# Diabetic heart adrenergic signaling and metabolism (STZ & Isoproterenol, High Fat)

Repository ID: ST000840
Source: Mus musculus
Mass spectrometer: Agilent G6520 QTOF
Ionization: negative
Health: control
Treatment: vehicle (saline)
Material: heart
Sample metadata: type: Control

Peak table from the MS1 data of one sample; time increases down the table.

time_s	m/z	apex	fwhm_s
1638	501.257	7.8e2	12
1639	359.109	3.1e3	12
1639	1112.962	1.1e3	449
1639	284.262	9.7e2	14
1639	523.089	8.7e2	12
1640	409.226	3.5e3	12
1640	327.223	2.1e3	16
1640	174.054	9.6e2	71
1641	337.196	1.5e3	9
1641	307.186	1.5e3	10
1641	329.246	9.3e2	5
1641	155.942	7.7e2	36
1642	259.915	1.1e3	73
1642	326.179	9.9e2	6
1643	427.128	1.9e3	15
1643	599.305	1.5e3	8
1643	923.485	1.2e3	36
1644	339.191	2.1e3	12
1644	435.245	2.1e3	11
1644	461.262	1.2e3	17
1645	579.063	2.5e3	18
1645	485.072	2.0e3	15
1645	569.085	1.0e3	18
1646	351.212	1.1e3	12
1646	524.273	1.0e3	19
1646	463.107	9.9e2	4
1646	176.891	8.0e2	11
1646	428.130	7.8e2	13
1647	593.115	1.5e3	19
1647	321.201	1.5e3	13
1647	539.131	1.0e3	20
1648	330.910	8.1e2	6
1649	478.188	1.3e3	17
1650	269.240	1.5e3	15
1650	395.242	1.1e3	12
1650	777.275	1.0e3	16
1651	433.284	1.5e3	34
1651	430.962	1.1e3	23
1652	330.970	8.0e2	36
1654	465.114	2.4e3	34
1655	959.953	1.2e3	59
1655	461.262	1.0e3	15
1657	559.459	1.7e3	41
1657	654.082	7.9e2	18
1659	897.572	8.4e2	27
1659	247.038	8.2e2	16
1659	991.928	7.9e2	43
1660	393.231	1.8e3	17
1660	653.082	1.1e3	21
1660	309.271	9.1e2	22
1661	791.543	9.0e2	12
1664	479.164	3.9e3	21
1665	194.903	3.2e3	106
1665	247.040	1.1e3	21
1665	318.874	8.5e2	29
1667	820.446	8.7e2	22
1668	480.167	1.7e3	19
1668	481.164	1.1e3	18
1669	293.174	1.3e3	6
1669	765.509	1.1e3	8
1669	592.348	1.0e3	15
1669	792.542	1.0e3	35
1669	369.224	9.1e2	15
1670	660.186	1.3e3	18
1670	717.168	8.6e2	14
1671	430.965	1.2e3	68
1671	437.257	1.1e3	23
1672	461.268	8.8e2	7
1673	248.967	1.3e3	27
1673	134.890	1.2e3	56
1673	369.231	9.7e2	34
1674	293.171	1.4e3	23
1674	765.500	1.3e3	34
1674	971.485	1.1e3	22
1674	329.277	8.5e2	10
1674	794.533	7.9e2	26
1675	623.335	1.7e3	19
1675	561.472	8.3e2	42
1675	173.954	8.2e2	5
1675	533.443	8.2e2	36
1676	857.493	1.5e3	72
1676	445.213	8.6e2	7
1677	793.536	8.6e2	23
1677	780.475	7.9e2	34
1678	925.499	1.7e3	32
1678	649.351	9.4e2	22
1678	288.905	8.5e2	8
1678	539.129	8.0e2	34
1679	392.280	7.9e2	45
1680	856.491	2.6e3	68
1680	775.522	1.4e3	60
1680	288.901	8.2e2	24
1680	208.064	7.8e2	4
1681	577.123	1.7e3	12
1681	899.540	1.1e3	29
1681	445.222	9.8e2	11
1681	541.152	9.2e2	15
1682	679.143	1.1e3	38
1682	820.550	8.8e2	10
1682	778.529	8.0e2	23
